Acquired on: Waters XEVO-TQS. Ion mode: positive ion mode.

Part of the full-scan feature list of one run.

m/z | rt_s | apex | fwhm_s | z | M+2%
113.957 | 258 | 2.8e6 | 41 | - | -
179.276 | 258 | 2.7e6 | 20 | - | -
221.604 | 258 | 2.7e6 | 22 | - | -
239.085 | 258 | 2.6e6 | 20 | - | -
194.773 | 258 | 2.4e6 | 22 | - | -
194.389 | 260 | 3.8e6 | 94 | - | -
327.128 | 260 | 2.8e6 | 22 | - | -
195.413 | 260 | 2.8e6 | 33 | - | -
239.341 | 260 | 2.3e6 | 20 | - | -
218.914 | 260 | 1.9e6 | 14 | - | -
237.420 | 262 | 3.3e6 | 12 | - | -
207.196 | 262 | 3.2e6 | 20 | - | -
177.099 | 262 | 2.8e6 | 41 | - | -
239.021 | 262 | 2.7e6 | 37 | - | -
223.909 | 262 | 2.6e6 | 16 | - | -
194.837 | 262 | 2.3e6 | 37 | - | -
219.298 | 264 | 3.2e6 | 35 | - | -
180.365 | 264 | 2.5e6 | 12 | - | -
193.748 | 264 | 2.3e6 | 14 | - | -
121.706 | 266 | 4.1e6 | 14 | - | -
148.730 | 266 | 3.2e6 | 49 | - | -
122.923 | 266 | 2.5e6 | 35 | - | -
238.893 | 266 | 2.4e6 | 10 | - | -
223.012 | 266 | 2.3e6 | 12 | - | -
310.864 | 266 | 2.1e6 | 14 | - | -
343.903 | 266 | 1.9e6 | 14 | - | -
295.753 | 268 | 2.4e6 | 16 | - | -
158.144 | 268 | 2.1e6 | 14 | - | -
352.931 | 270 | 4.2e6 | 16 | - | -
118.184 | 270 | 3.4e6 | 43 | - | -
179.148 | 270 | 2.7e6 | 53 | - | -
178.956 | 270 | 2.4e6 | 33 | - | -
177.547 | 270 | 2.4e6 | 16 | - | -
292.551 | 272 | 3.2e6 | 18 | - | -
147.770 | 272 | 2.9e6 | 10 | - | -
177.483 | 272 | 2.4e6 | 10 | - | -
100.445 | 274 | 5.6e6 | 18 | - | -
280.834 | 274 | 4.2e6 | 69 | - | -
198.871 | 274 | 3.7e6 | 39 | - | -
195.157 | 274 | 3.5e6 | 49 | - | -
